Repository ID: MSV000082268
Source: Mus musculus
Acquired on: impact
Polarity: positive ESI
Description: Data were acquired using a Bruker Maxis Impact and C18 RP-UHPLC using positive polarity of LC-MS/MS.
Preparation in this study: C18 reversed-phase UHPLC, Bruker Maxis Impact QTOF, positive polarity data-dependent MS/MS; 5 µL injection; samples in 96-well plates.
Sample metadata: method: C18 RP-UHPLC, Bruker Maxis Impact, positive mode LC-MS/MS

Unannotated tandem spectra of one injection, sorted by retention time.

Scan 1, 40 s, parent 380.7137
moz:252.0735 | rel:1.00 / moz:162.0783 | rel:0.21 / moz:234.0637 | rel:0.14 / moz:192.0523 | rel:0.14 / moz:136.0630 | rel:0.12 / moz:188.0574 | rel:0.11 / moz:206.0674 | rel:0.10 / moz:145.0980 | rel:0.06 / moz:173.0945 | rel:0.04 / moz:155.0816 | rel:0.03 / moz:147.1135 | rel:0.03 / moz:253.0756 | rel:0.03 / moz:129.0678 | rel:0.03 / moz:101.0726 | rel:0.03

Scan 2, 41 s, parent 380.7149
moz:252.0736 | rel:1.00 / moz:162.0784 | rel:0.21 / moz:192.0522 | rel:0.15 / moz:188.0574 | rel:0.15 / moz:234.0630 | rel:0.14 / moz:136.0624 | rel:0.13 / moz:206.0679 | rel:0.11 / moz:253.0752 | rel:0.03 / moz:148.0628 | rel:0.02 / moz:173.0930 | rel:0.02

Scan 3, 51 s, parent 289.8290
moz:110.0720 | rel:1.00 / moz:84.0825 | rel:0.19 / moz:86.0983 | rel:0.17 / moz:253.0928 | rel:0.14 / moz:266.1260 | rel:0.11 / moz:136.0887 | rel:0.10 / moz:129.1005 | rel:0.09 / moz:130.0874 | rel:0.08 / moz:181.1065 | rel:0.08 / moz:131.0842 | rel:0.07 / moz:192.0784 | rel:0.06 / moz:185.0577 | rel:0.06 / moz:230.0805 | rel:0.06 / moz:88.0412 | rel:0.05

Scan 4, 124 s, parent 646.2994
moz:213.0873 | rel:1.00 / moz:185.0935 | rel:0.92 / moz:248.1620 | rel:0.34 / moz:326.1719 | rel:0.30 / moz:86.0978 | rel:0.26 / moz:587.7847 | rel:0.22 / moz:196.0621 | rel:0.21 / moz:506.2456 | rel:0.20 / moz:377.2017 | rel:0.19 / moz:183.1498 | rel:0.18 / moz:147.1145 | rel:0.16 / moz:454.2297 | rel:0.15 / moz:621.2698 | rel:0.14 / moz:217.0825 | rel:0.14

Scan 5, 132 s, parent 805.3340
moz:805.3373 | rel:1.00 / moz:129.1023 | rel:0.33 / moz:433.1753 | rel:0.25 / moz:244.1311 | rel:0.17 / moz:226.1183 | rel:0.16 / moz:213.0869 | rel:0.11 / moz:373.1725 | rel:0.10 / moz:344.1266 | rel:0.08 / moz:355.1625 | rel:0.08 / moz:716.2911 | rel:0.07 / moz:585.2521 | rel:0.07 / moz:434.1766 | rel:0.06 / moz:640.2899 | rel:0.04 / moz:221.0937 | rel:0.04

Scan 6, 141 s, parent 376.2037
moz:120.0817 | rel:1.00 / moz:248.1601 | rel:0.45 / moz:207.1134 | rel:0.35 / moz:147.1143 | rel:0.30 / moz:129.1022 | rel:0.26 / moz:130.0872 | rel:0.23 / moz:349.2071 | rel:0.19 / moz:70.0674 | rel:0.16 / moz:181.0974 | rel:0.14 / moz:84.0833 | rel:0.14 / moz:131.0834 | rel:0.12 / moz:171.1135 | rel:0.10 / moz:121.0839 | rel:0.09 / moz:230.1517 | rel:0.09

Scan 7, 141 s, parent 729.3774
moz:226.1203 | rel:1.00 / moz:729.3771 | rel:0.97 / moz:513.2675 | rel:0.34 / moz:325.1882 | rel:0.33 / moz:495.2589 | rel:0.31 / moz:412.2176 | rel:0.22 / moz:217.1191 | rel:0.21 / moz:394.2111 | rel:0.15 / moz:115.0887 | rel:0.14 / moz:198.1250 | rel:0.14 / moz:514.2709 | rel:0.12 / moz:477.2397 | rel:0.11 / moz:478.2457 | rel:0.11 / moz:379.1630 | rel:0.11

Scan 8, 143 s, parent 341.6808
moz:110.0723 | rel:1.00 / moz:86.0969 | rel:0.19 / moz:306.1217 | rel:0.16 / moz:111.0756 | rel:0.12 / moz:252.1125 | rel:0.12 / moz:324.1293 | rel:0.10 / moz:267.1087 | rel:0.09 / moz:84.0832 | rel:0.09 / moz:129.1019 | rel:0.09 / moz:253.0953 | rel:0.08 / moz:221.1012 | rel:0.07 / moz:288.1046 | rel:0.05 / moz:212.0932 | rel:0.05 / moz:102.0564 | rel:0.04

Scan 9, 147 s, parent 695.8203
moz:213.0868 | rel:1.00 / moz:185.0936 | rel:0.72 / moz:129.1031 | rel:0.70 / moz:695.8226 | rel:0.63 / moz:326.1726 | rel:0.39 / moz:248.1616 | rel:0.35 / moz:230.1510 | rel:0.29 / moz:454.2257 | rel:0.23 / moz:86.0987 | rel:0.23 / moz:196.0600 | rel:0.22 / moz:183.1514 | rel:0.17 / moz:243.1089 | rel:0.16 / moz:349.2091 | rel:0.16 / moz:442.1582 | rel:0.16

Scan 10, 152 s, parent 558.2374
moz:187.1083 | rel:1.00 / moz:217.0829 | rel:0.24 / moz:253.0939 | rel:0.19 / moz:189.0885 | rel:0.17 / moz:110.0721 | rel:0.16 / moz:382.1358 | rel:0.11 / moz:70.0673 | rel:0.10 / moz:188.1112 | rel:0.10 / moz:267.1095 | rel:0.10 / moz:354.1421 | rel:0.08 / moz:554.2560 | rel:0.07 / moz:316.1525 | rel:0.07 / moz:481.2057 | rel:0.06 / moz:249.0980 | rel:0.06

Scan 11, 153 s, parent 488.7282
moz:120.0815 | rel:1.00 / moz:255.1465 | rel:0.22 / moz:343.2095 | rel:0.19 / moz:201.1244 | rel:0.13 / moz:272.1718 | rel:0.13 / moz:229.1551 | rel:0.12 / moz:177.1028 | rel:0.10 / moz:458.2384 | rel:0.10 / moz:136.0757 | rel:0.09 / moz:197.1270 | rel:0.08 / moz:200.1383 | rel:0.06 / moz:288.0803 | rel:0.06 / moz:205.0968 | rel:0.06 / moz:191.1226 | rel:0.06

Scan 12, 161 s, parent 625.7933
moz:623.0313 | rel:1.00 / moz:622.0298 | rel:0.56 / moz:624.0338 | rel:0.19 / moz:136.0767 | rel:0.18 / moz:540.0051 | rel:0.11 / moz:541.0093 | rel:0.10 / moz:558.0182 | rel:0.07 / moz:477.9857 | rel:0.07 / moz:393.1405 | rel:0.04 / moz:559.0184 | rel:0.04 / moz:393.9713 | rel:0.04 / moz:413.9830 | rel:0.03 / moz:455.9863 | rel:0.03 / moz:110.0714 | rel:0.03

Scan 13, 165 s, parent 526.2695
moz:173.1293 | rel:1.00 / moz:244.1660 | rel:0.46 / moz:328.1145 | rel:0.31 / moz:245.0780 | rel:0.29 / moz:346.1253 | rel:0.27 / moz:136.0762 | rel:0.17 / moz:217.0827 | rel:0.17 / moz:147.1138 | rel:0.15 / moz:128.1078 | rel:0.12 / moz:201.1231 | rel:0.11 / moz:129.1029 | rel:0.11 / moz:237.1250 | rel:0.10 / moz:174.1324 | rel:0.10 / moz:491.1771 | rel:0.08

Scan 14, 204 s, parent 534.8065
moz:270.1091 | rel:1.00 / moz:393.2121 | rel:0.97 / moz:86.0978 | rel:0.63 / moz:175.1198 | rel:0.57 / moz:516.3140 | rel:0.54 / moz:393.7140 | rel:0.51 / moz:369.1774 | rel:0.44 / moz:341.1831 | rel:0.40 / moz:171.1141 | rel:0.38 / moz:272.1235 | rel:0.23 / moz:417.2475 | rel:0.20 / moz:517.3181 | rel:0.18 / moz:155.0828 | rel:0.17 / moz:143.1187 | rel:0.16

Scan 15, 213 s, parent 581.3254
moz:185.1657 | rel:1.00 / moz:213.1612 | rel:0.94 / moz:136.0760 | rel:0.36 / moz:344.1831 | rel:0.28 / moz:312.2268 | rel:0.24 / moz:86.0989 | rel:0.23 / moz:175.1201 | rel:0.16 / moz:404.2279 | rel:0.16 / moz:256.1466 | rel:0.15 / moz:284.1415 | rel:0.15 / moz:235.1446 | rel:0.12 / moz:186.1693 | rel:0.12 / moz:214.1631 | rel:0.11 / moz:159.0921 | rel:0.10

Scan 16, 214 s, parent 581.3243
moz:185.1657 | rel:1.00 / moz:213.1610 | rel:0.76 / moz:86.0985 | rel:0.26 / moz:136.0756 | rel:0.24 / moz:175.1196 | rel:0.21 / moz:344.1839 | rel:0.21 / moz:312.2309 | rel:0.19 / moz:284.1396 | rel:0.16 / moz:214.1627 | rel:0.13 / moz:404.2250 | rel:0.12 / moz:256.1446 | rel:0.12 / moz:159.0907 | rel:0.11 / moz:235.1456 | rel:0.11 / moz:186.1676 | rel:0.11

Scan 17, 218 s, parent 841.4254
moz:412.2206 | rel:1.00 / moz:299.1362 | rel:0.78 / moz:430.2294 | rel:0.76 / moz:212.1049 | rel:0.75 / moz:841.4233 | rel:0.70 / moz:559.2855 | rel:0.59 / moz:311.1718 | rel:0.52 / moz:248.1605 | rel:0.44 / moz:398.1717 | rel:0.44 / moz:101.0715 | rel:0.44 / moz:577.2986 | rel:0.42 / moz:317.1471 | rel:0.37 / moz:216.0993 | rel:0.36 / moz:553.2834 | rel:0.36

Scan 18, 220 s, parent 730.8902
moz:229.1558 | rel:1.00 / moz:230.1587 | rel:0.15 / moz:652.3071 | rel:0.11 / moz:581.2720 | rel:0.06 / moz:524.2507 | rel:0.05 / moz:567.2817 | rel:0.04 / moz:624.3090 | rel:0.04 / moz:496.2416 | rel:0.04 / moz:487.2047 | rel:0.03 / moz:110.0700 | rel:0.03 / moz:270.1078 | rel:0.03 / moz:653.3168 | rel:0.03 / moz:155.0822 | rel:0.03 / moz:572.2842 | rel:0.03

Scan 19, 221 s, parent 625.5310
moz:622.0281 | rel:1.00 / moz:623.0321 | rel:0.32 / moz:540.0059 | rel:0.14 / moz:477.9893 | rel:0.06 / moz:558.0162 | rel:0.05 / moz:455.9886 | rel:0.03 / moz:475.9949 | rel:0.03 / moz:393.9682 | rel:0.03 / moz:541.0080 | rel:0.03 / moz:415.9734 | rel:0.02 / moz:289.9448 | rel:0.02 / moz:413.9775 | rel:0.02

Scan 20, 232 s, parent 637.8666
moz:227.1765 | rel:1.00 / moz:199.1810 | rel:0.76 / moz:326.2437 | rel:0.35 / moz:86.0984 | rel:0.21 / moz:136.0767 | rel:0.17 / moz:228.1795 | rel:0.15 / moz:344.1840 | rel:0.14 / moz:284.1402 | rel:0.12 / moz:200.1843 | rel:0.12 / moz:175.1192 | rel:0.11 / moz:171.1497 | rel:0.10 / moz:199.1461 | rel:0.10 / moz:590.3063 | rel:0.10 / moz:213.1606 | rel:0.09

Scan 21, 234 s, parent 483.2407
moz:120.0816 | rel:1.00 / moz:159.0928 | rel:0.54 / moz:129.1026 | rel:0.20 / moz:246.1811 | rel:0.16 / moz:121.0850 | rel:0.12 / moz:298.1548 | rel:0.11 / moz:263.1044 | rel:0.08 / moz:170.0620 | rel:0.08 / moz:235.1085 | rel:0.06 / moz:84.0825 | rel:0.06 / moz:315.1817 | rel:0.05 / moz:260.1398 | rel:0.05 / moz:160.0960 | rel:0.05 / moz:228.0979 | rel:0.04

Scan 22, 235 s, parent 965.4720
moz:965.4714 | rel:1.00 / moz:433.1712 | rel:0.10 / moz:432.2623 | rel:0.10 / moz:315.1808 | rel:0.09 / moz:516.2079 | rel:0.08 / moz:534.2232 | rel:0.08 / moz:246.1843 | rel:0.08 / moz:159.0929 | rel:0.06 / moz:590.3298 | rel:0.05 / moz:298.1564 | rel:0.05 / moz:702.2883 | rel:0.05 / moz:506.2214 | rel:0.04 / moz:120.0814 | rel:0.04 / moz:376.1516 | rel:0.03

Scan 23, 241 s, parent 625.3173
moz:622.0292 | rel:1.00 / moz:623.0320 | rel:0.28 / moz:540.0059 | rel:0.13 / moz:477.9913 | rel:0.05 / moz:558.0157 | rel:0.04 / moz:393.9688 | rel:0.03 / moz:475.9933 | rel:0.03 / moz:541.0089 | rel:0.02 / moz:455.9860 | rel:0.02 / moz:415.9716 | rel:0.02

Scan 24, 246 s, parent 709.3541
moz:433.2458 | rel:1.00 / moz:155.0810 | rel:0.35 / moz:302.1520 | rel:0.35 / moz:434.2491 | rel:0.28 / moz:274.1589 | rel:0.24 / moz:249.1233 | rel:0.23 / moz:279.1707 | rel:0.20 / moz:120.0816 | rel:0.19 / moz:336.1875 | rel:0.11 / moz:356.1581 | rel:0.11 / moz:413.1817 | rel:0.09 / moz:70.0681 | rel:0.08 / moz:707.3931 | rel:0.08 / moz:231.1121 | rel:0.07

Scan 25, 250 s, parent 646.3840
moz:215.1397 | rel:1.00 / moz:227.1765 | rel:0.25 / moz:199.1802 | rel:0.23 / moz:382.2084 | rel:0.19 / moz:497.2402 | rel:0.13 / moz:568.2725 | rel:0.12 / moz:286.1764 | rel:0.12 / moz:216.1435 | rel:0.11 / moz:155.0837 | rel:0.10 / moz:451.2326 | rel:0.09 / moz:551.2485 | rel:0.08 / moz:268.1684 | rel:0.08 / moz:133.0879 | rel:0.08 / moz:301.1176 | rel:0.08

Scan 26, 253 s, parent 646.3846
moz:159.0921 | rel:1.00 / moz:401.1842 | rel:0.31 / moz:272.1791 | rel:0.18 / moz:187.1074 | rel:0.17 / moz:160.0939 | rel:0.09 / moz:215.1023 | rel:0.08 / moz:300.1704 | rel:0.08 / moz:552.2288 | rel:0.06 / moz:514.2651 | rel:0.06 / moz:402.1926 | rel:0.05 / moz:431.2641 | rel:0.04 / moz:356.1678 | rel:0.03 / moz:215.1366 | rel:0.03 / moz:130.0687 | rel:0.03

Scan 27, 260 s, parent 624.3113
moz:622.0287 | rel:1.00 / moz:540.0069 | rel:0.10 / moz:477.9886 | rel:0.04 / moz:558.0179 | rel:0.04 / moz:475.9955 | rel:0.02 / moz:247.1124 | rel:0.02

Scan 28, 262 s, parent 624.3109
moz:622.0292 | rel:1.00 / moz:540.0066 | rel:0.13 / moz:477.9890 | rel:0.05 / moz:558.0172 | rel:0.05 / moz:475.9938 | rel:0.03 / moz:393.9719 | rel:0.03 / moz:455.9885 | rel:0.02

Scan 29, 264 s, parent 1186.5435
moz:1186.5464 | rel:1.00 / moz:908.3806 | rel:0.58 / moz:1055.4550 | rel:0.39 / moz:709.2874 | rel:0.39 / moz:407.2288 | rel:0.37 / moz:909.3833 | rel:0.33 / moz:562.2203 | rel:0.33 / moz:762.3165 | rel:0.32 / moz:780.3207 | rel:0.30 / moz:201.1255 | rel:0.27 / moz:1056.4545 | rel:0.27 / moz:362.1055 | rel:0.24 / moz:544.2064 | rel:0.22 / moz:691.2781 | rel:0.21

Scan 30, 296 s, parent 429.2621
moz:429.2617 | rel:1.00 / moz:428.2997 | rel:0.04
